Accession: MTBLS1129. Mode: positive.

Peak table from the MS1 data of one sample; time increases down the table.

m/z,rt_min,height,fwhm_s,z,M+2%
461.233,7.23,2.9e3,3,-,-
522.248,7.23,2.6e3,4,1,43
372.278,7.23,2.4e3,3,-,-
294.315,7.24,3.1e3,4,1,-
744.575,7.24,3.8e3,3,-,-
388.393,7.25,9.4e3,3,1,-
508.373,7.25,4.4e3,3,-,-
510.392,7.26,4.2e3,4,1,-
374.301,7.26,1.0e4,4,1,-
124.958,7.26,2.4e3,25,-,-
229.142,7.27,4.4e3,3,-,-
282.281,7.27,3.2e3,4,-,-
445.122,7.27,2.6e3,3,1,-
279.096,7.27,1.2e4,4,-,-
456.403,7.27,4.9e3,3,1,-
410.762,7.27,4.7e3,47,-,-
317.181,7.28,2.6e3,3,-,-
279.233,7.29,5.7e3,3,-,-
482.415,7.29,6.6e3,4,1,-
217.104,7.30,6.7e3,15,-,-
768.575,7.30,5.2e3,2,-,-
371.766,7.30,4.9e3,30,-,-
229.139,7.30,4.2e3,8,-,-
362.244,7.30,3.1e3,2,-,-
273.914,7.31,2.7e3,4,-,-
492.344,7.32,3.7e3,4,-,-
450.300,7.33,5.5e3,3,-,-
263.237,7.33,4.0e3,4,-,-
201.975,7.33,3.3e3,100,-,-
377.264,7.33,4.0e3,3,1,-
397.754,7.33,2.9e3,58,-,-
774.607,7.33,2.7e3,20,-,-
337.271,7.34,3.9e3,4,-,-
133.064,7.35,4.1e3,151,-,-
439.236,7.35,3.2e3,3,-,-
340.392,7.35,5.0e3,3,-,-
311.256,7.35,2.9e3,7,-,-
355.283,7.36,3.4e3,9,-,-
407.275,7.36,3.3e3,3,-,-
702.535,7.36,3.2e3,4,-,-
504.345,7.36,2.5e3,8,-,-
772.615,7.37,4.4e3,15,-,-
338.346,7.37,2.8e3,3,-,-
522.215,7.37,2.5e3,3,1,-
284.913,7.38,2.7e3,2,-,-
362.237,7.39,3.0e3,14,-,-
658.507,7.39,2.9e3,3,1,-
229.142,7.39,4.6e3,8,-,-
478.327,7.39,4.2e3,47,-,-
774.542,7.39,2.6e3,3,-,-
614.483,7.40,2.9e3,3,1,-
258.130,7.40,2.6e3,17,-,-
384.746,7.40,2.5e3,36,-,-
735.421,7.41,1.2e4,3,1,11
461.282,7.41,2.5e3,5,-,-
735.414,7.41,1.2e4,3,1,11
413.264,7.41,5.6e3,16,-,-
422.761,7.42,3.5e3,36,-,-
502.329,7.42,3.4e3,43,-,-
218.151,7.42,2.5e3,4,-,-
754.530,7.42,2.6e3,13,-,-
167.986,7.43,2.6e3,12,-,-
570.457,7.43,3.3e3,4,1,-
258.133,7.44,3.1e3,4,-,-
816.582,7.44,2.6e3,12,-,-
413.270,7.46,5.6e3,4,-,-
526.429,7.46,3.4e3,4,1,-
284.910,7.46,2.8e3,3,-,-
367.193,7.46,1.4e4,3,1,10
546.484,7.46,9.0e3,17,-,-
111.092,7.46,2.5e3,14,-,-
385.167,7.47,5.4e3,3,1,41
373.213,7.47,3.5e3,3,-,-
338.340,7.47,3.4e3,11,-,-
280.095,7.47,3.1e3,2,-,-
258.130,7.47,2.8e3,3,-,-
311.238,7.47,2.8e3,3,-,-
354.285,7.47,4.0e3,51,-,-
482.401,7.47,2.7e3,4,-,-
773.621,7.47,2.5e3,11,-,-
754.534,7.48,3.0e3,3,-,-
812.607,7.48,3.2e3,17,-,-
372.271,7.48,2.5e3,16,-,-
310.311,7.49,2.5e3,5,-,-
625.518,7.49,2.4e3,14,-,-
679.414,7.49,4.6e3,2,1,-
332.335,7.51,1.4e4,2,-,-
338.347,7.51,1.0e4,2,-,-
280.098,7.51,6.7e3,12,-,-
100.113,7.51,3.9e3,2,-,-
217.104,7.51,6.9e3,5,-,-
577.519,7.51,3.6e3,78,-,-
628.536,7.51,2.7e3,36,-,-
740.523,7.51,2.5e3,21,-,-
236.073,7.51,2.4e3,3,-,-
355.282,7.52,4.2e3,4,-,-
792.579,7.52,3.8e3,7,-,-
741.528,7.52,2.9e3,12,1,-
504.343,7.52,2.4e3,20,-,-
728.561,7.53,3.2e3,9,-,-
309.240,7.53,2.7e3,3,-,-
796.619,7.53,2.6e3,3,1,-
378.298,7.54,5.3e3,6,1,-
352.178,7.54,3.9e3,3,-,-
311.151,7.54,3.4e3,3,-,-
343.286,7.55,9.5e3,26,-,-
237.219,7.55,6.5e3,3,-,-
284.913,7.55,2.9e3,2,-,-
310.308,7.55,2.7e3,8,-,-
718.572,7.55,2.8e3,12,-,-
735.676,7.56,1.2e4,2,-,-
368.197,7.56,7.4e3,3,2,-
377.185,7.56,4.2e3,3,2,-
159.076,7.56,3.5e3,3,-,-
804.398,7.56,3.3e3,2,1,-
755.487,7.56,3.1e3,3,-,-
721.185,7.56,2.9e3,2,-,-
753.363,7.56,2.8e3,3,1,44
796.537,7.57,6.2e3,3,1,-
455.179,7.57,5.5e3,3,1,-
601.521,7.57,2.5e3,3,-,-
354.336,7.58,7.3e3,4,1,-
269.227,7.58,6.5e3,3,-,-
327.215,7.58,5.5e3,3,1,18
712.451,7.58,2.9e3,2,-,-
349.211,7.59,1.1e4,3,1,-
510.451,7.59,2.5e3,4,1,-
383.278,7.59,3.6e3,49,-,-
221.154,7.59,3.6e3,3,-,-
411.179,7.60,4.0e3,3,1,-
627.532,7.60,6.0e3,89,-,-
506.492,7.60,3.5e3,29,-,-
484.470,7.60,3.2e3,4,1,-
625.513,7.60,2.4e3,2,-,-
633.520,7.61,4.3e3,5,1,-
280.095,7.61,3.8e3,4,-,-
731.363,7.61,2.7e3,3,1,-
229.142,7.62,4.8e3,9,-,-
425.286,7.62,9.3e3,3,-,-
450.292,7.62,6.8e3,77,-,-
516.386,7.62,3.8e3,12,-,-
343.788,7.63,4.7e3,40,-,-
217.107,7.63,6.7e3,9,-,-
229.139,7.64,4.8e3,4,-,-
343.286,7.65,1.0e4,18,-,-
428.335,7.65,6.9e3,34,1,-
284.910,7.65,3.3e3,11,-,-
362.238,7.65,2.6e3,3,-,-
331.262,7.66,1.4e4,3,1,-
516.391,7.66,4.0e3,3,-,-
174.127,7.66,2.8e3,3,-,-
125.086,7.66,8.3e3,28,-,-
258.130,7.66,2.6e3,4,-,-
575.504,7.66,2.4e3,24,-,-
392.291,7.67,5.0e3,4,-,-
182.962,7.67,3.9e3,91,-,-
111.091,7.67,3.0e3,11,-,-
336.326,7.67,1.2e4,4,1,-
395.361,7.67,3.5e3,4,1,-
319.299,7.67,2.7e3,4,-,-
678.505,7.68,6.5e3,37,1,-
387.180,7.68,3.6e3,4,-,-
362.244,7.68,3.4e3,4,-,-
319.194,7.69,7.2e3,3,1,-
700.488,7.69,3.4e3,6,1,-
340.164,7.69,2.8e3,3,-,-
245.227,7.69,9.0e3,3,1,-
796.600,7.69,4.8e3,4,-,-
325.212,7.69,3.2e3,3,-,-
802.534,7.69,3.1e3,20,-,-
344.241,7.69,2.8e3,2,-,-
601.515,7.69,2.6e3,61,-,-
817.586,7.69,2.6e3,8,-,-
335.163,7.69,2.5e3,3,-,-
147.930,7.69,2.4e3,6,-,-
628.543,7.70,2.7e3,3,-,-
867.535,7.70,2.7e3,7,-,-
606.553,7.70,2.6e3,185,-,-
854.562,7.70,1.4e4,33,1,-
546.485,7.70,8.7e3,10,1,-
706.589,7.70,4.1e3,50,-,-
599.501,7.70,3.4e3,78,-,-
764.536,7.70,2.9e3,35,1,-
836.609,7.71,2.6e3,15,-,-
605.549,7.71,6.2e3,190,-,-
280.098,7.72,3.9e3,11,-,-
603.534,7.73,6.8e3,75,-,-
308.296,7.73,5.2e3,4,-,-
722.509,7.73,4.0e3,30,-,-
716.544,7.73,2.8e3,4,-,-
719.576,7.73,2.5e3,23,-,-
313.273,7.74,8.8e3,4,1,-
622.444,7.74,2.9e3,33,-,-
604.539,7.74,2.6e3,26,-,-
428.341,7.76,7.8e3,3,-,-
672.525,7.76,3.2e3,4,1,-
425.216,7.76,2.4e3,5,-,-
709.493,7.77,4.9e3,89,-,-
628.499,7.78,4.2e3,3,-,-
177.113,7.78,2.4e3,80,-,-
217.104,7.79,7.5e3,4,-,-
460.271,7.79,3.4e3,50,-,-
478.328,7.79,2.7e3,21,-,-
210.127,7.79,4.1e3,3,-,-
813.554,7.79,3.3e3,15,-,-
584.474,7.81,4.6e3,3,1,-
837.490,7.81,2.8e3,26,-,-
414.270,7.81,2.5e3,41,-,-
230.144,7.81,2.5e3,3,-,-
844.521,7.81,3.6e3,30,-,-
775.545,7.81,2.8e3,23,-,-
361.234,7.82,1.3e4,50,1,-
284.910,7.82,3.0e3,6,-,-
258.130,7.82,2.8e3,6,-,-
864.506,7.82,2.5e3,29,-,-
339.288,7.82,7.2e3,4,-,-
540.451,7.82,5.5e3,3,1,-
265.253,7.82,2.8e3,3,-,-
190.109,7.82,2.5e3,10,-,-
280.095,7.83,4.1e3,4,-,-
167.987,7.83,3.6e3,8,-,-
744.587,7.83,1.2e4,16,-,-
413.265,7.83,8.8e3,38,-,-
236.073,7.83,4.0e3,17,-,-
337.104,7.83,3.5e3,32,-,-
379.280,7.83,3.0e3,3,-,-
357.298,7.83,3.0e3,3,-,-
91.505,7.84,1.2e4,77,-,-
913.524,7.84,4.1e3,26,1,-
69.994,7.84,3.0e3,84,-,-
578.416,7.85,3.0e3,99,-,-
307.264,7.85,2.5e3,3,-,-
98.962,7.85,1.5e4,95,-,-
790.559,7.85,1.3e4,39,1,-
142.988,7.85,5.8e3,30,-,-
100.957,7.85,5.7e3,100,-,-
496.422,7.85,3.6e3,4,-,-
821.528,7.85,2.6e3,2,-,-
501.374,7.85,2.6e3,3,-,-
165.990,7.86,8.8e3,84,-,-
457.344,7.86,3.5e3,4,-,-
700.494,7.86,3.1e3,4,-,-
774.541,7.87,6.9e3,25,-,-
100.511,7.87,4.6e3,77,-,-
457.350,7.87,3.6e3,4,1,-
559.130,7.87,1.3e4,3,1,34
539.350,7.87,5.1e3,4,-,-
284.913,7.87,3.0e3,7,-,-
162.102,7.87,2.9e3,106,-,-
186.981,7.88,6.3e3,31,-,-
539.344,7.88,5.3e3,3,-,-
742.529,7.88,4.1e3,36,-,-
355.071,7.88,3.1e3,3,-,-
99.513,7.88,1.0e4,87,-,-
796.618,7.88,5.8e3,3,-,-
863.508,7.88,5.0e3,30,-,-
369.297,7.88,2.7e3,3,-,-
91.008,7.88,2.7e3,73,-,-
140.997,7.89,1.2e4,102,-,-
334.309,7.89,4.2e3,7,-,-
384.308,7.89,3.5e3,50,-,-
604.439,7.89,3.0e3,49,1,-
167.990,7.90,4.0e3,3,-,-
143.959,7.90,9.2e3,28,-,-
428.336,7.90,8.6e3,19,-,-
145.954,7.90,3.9e3,33,-,-
218.151,7.90,2.9e3,32,-,-
812.553,7.91,8.4e3,17,-,-
189.113,7.91,3.3e3,133,-,-
796.602,7.92,5.9e3,4,-,-
666.475,7.92,4.7e3,40,-,-
767.567,7.92,4.0e3,10,-,-
825.479,7.92,2.6e3,35,1,-
723.506,7.92,2.4e3,20,-,-
773.613,7.92,3.9e3,2,-,-
867.542,7.92,3.7e3,36,-,-
848.548,7.92,3.6e3,15,-,-
729.580,7.92,2.7e3,38,-,-
282.277,7.92,2.5e3,5,-,-
217.104,7.93,6.9e3,6,-,-
824.546,7.93,2.8e3,3,-,-
750.535,7.93,8.0e3,39,-,-
217.107,7.93,7.2e3,10,-,-
258.133,7.93,3.0e3,8,-,-
565.365,7.93,2.8e3,3,-,-
230.141,7.93,2.7e3,13,-,-
798.540,7.94,3.5e3,36,-,-
813.557,7.94,3.0e3,15,-,-
728.556,7.94,5.7e3,3,-,-
284.910,7.94,3.0e3,12,-,-
118.122,7.95,8.4e3,5,-,-
472.362,7.95,8.0e3,23,-,-
724.518,7.95,6.8e3,18,-,-
229.142,7.96,6.0e3,8,-,-
770.605,7.96,1.2e4,28,-,-
190.107,7.98,2.7e3,58,-,-
893.554,7.98,3.1e3,32,-,-
813.549,7.98,2.8e3,3,-,-
282.281,7.98,2.5e3,14,-,-
516.387,7.99,5.0e3,23,-,-
699.530,7.99,3.7e3,6,-,-
824.555,7.99,3.1e3,26,-,-
312.330,8.01,1.1e4,3,-,-
280.098,8.01,7.2e3,10,-,-
310.313,8.01,6.2e3,1,-,-
382.318,8.01,3.8e3,8,-,-
846.533,8.01,1.0e4,21,-,-
111.020,8.01,5.6e3,28,-,-
749.527,8.02,9.0e3,32,-,-
848.544,8.02,4.1e3,18,1,-
718.555,8.02,3.9e3,3,-,-
699.529,8.02,3.3e3,6,-,-
112.018,8.02,2.4e3,24,-,-
422.302,8.02,5.5e3,6,1,18
917.553,8.02,3.0e3,28,-,-
429.339,8.02,2.4e3,50,1,-
516.387,8.03,4.7e3,34,-,-
625.518,8.03,3.8e3,11,-,-
867.535,8.03,3.5e3,3,-,-
930.491,8.03,2.5e3,13,-,-
230.138,8.03,2.4e3,2,-,-
229.139,8.04,6.4e3,5,-,-
847.538,8.04,4.2e3,21,-,-
236.070,8.04,4.2e3,3,-,-
560.413,8.04,3.7e3,58,-,-
167.991,8.04,2.8e3,14,-,-
362.240,8.04,2.5e3,14,-,-
166.107,8.05,4.9e3,49,-,-
364.263,8.05,2.7e3,8,-,-
383.276,8.07,4.0e3,28,-,-
466.530,8.07,2.6e3,3,-,-
788.616,8.08,1.3e4,50,1,-
915.541,8.08,8.6e3,19,-,-
625.522,8.08,3.8e3,4,-,-
466.538,8.08,2.6e3,3,-,-
792.581,8.08,1.4e4,21,-,-
850.550,8.08,3.3e3,26,-,-
772.616,8.09,1.3e4,49,1,52
816.581,8.09,9.7e3,34,1,-
754.532,8.09,8.9e3,35,-,-
745.591,8.09,5.8e3,34,-,-
395.220,8.09,1.1e4,3,1,36
771.497,8.09,6.8e3,25,-,-
898.550,8.09,5.6e3,17,1,-
582.369,8.09,5.5e3,60,-,-
808.873,8.09,5.4e3,12,-,-
713.445,8.09,3.7e3,50,-,-
802.536,8.09,2.4e3,11,-,-
856.577,8.10,1.5e4,17,1,25
625.390,8.10,1.2e4,57,1,-
793.559,8.10,5.3e3,17,-,-
280.098,8.10,4.1e3,5,-,-
670.421,8.10,2.6e3,34,-,-
876.570,8.10,2.5e3,27,1,-
820.521,8.10,1.4e4,24,-,-
199.188,8.10,7.6e3,80,-,-
812.602,8.10,7.3e3,6,-,-
301.076,8.10,4.6e3,112,-,-
916.545,8.10,4.2e3,18,-,-
218.148,8.10,2.6e3,3,-,-
158.154,8.11,2.8e3,108,-,-
184.073,8.11,1.4e4,48,-,-
889.525,8.12,1.2e4,23,-,-
771.608,8.12,5.4e3,46,-,-
797.623,8.12,2.8e3,36,-,-
872.538,8.13,1.0e4,18,-,-
741.529,8.13,7.4e3,39,-,-
890.528,8.13,5.0e3,20,-,-
388.270,8.14,1.5e4,4,1,-
821.526,8.14,5.8e3,24,-,-
400.304,8.14,3.9e3,94,-,-
194.154,8.14,1.5e4,119,-,-
236.073,8.15,4.6e3,23,-,-
873.542,8.15,4.6e3,10,-,-
265.253,8.15,4.0e3,3,-,-
339.182,8.15,4.0e3,3,-,-
746.482,8.15,3.2e3,18,-,-
414.270,8.15,2.5e3,41,-,-
740.524,8.15,1.2e4,15,-,-
818.599,8.15,7.4e3,19,-,-
804.839,8.15,6.6e3,10,-,-
380.206,8.15,4.6e3,3,1,-
625.519,8.15,3.8e3,8,-,-
728.578,8.17,3.4e3,11,-,-
714.506,8.17,2.4e3,20,-,-
904.474,8.17,3.4e3,24,-,-
840.583,8.17,2.5e3,9,-,-
762.602,8.18,6.2e3,58,1,-
812.606,8.18,5.7e3,14,-,-
554.461,8.18,2.7e3,4,-,-
718.540,8.19,1.1e4,14,1,-
681.576,8.19,4.4e3,4,1,-
229.142,8.20,7.3e3,9,-,-
692.523,8.20,2.9e3,7,-,-
293.283,8.21,4.9e3,3,1,-
472.362,8.21,6.1e3,27,-,-
271.158,8.21,2.5e3,3,-,-
451.317,8.23,1.4e4,3,1,-
719.626,8.23,1.3e4,3,1,14
383.203,8.23,6.7e3,25,-,-
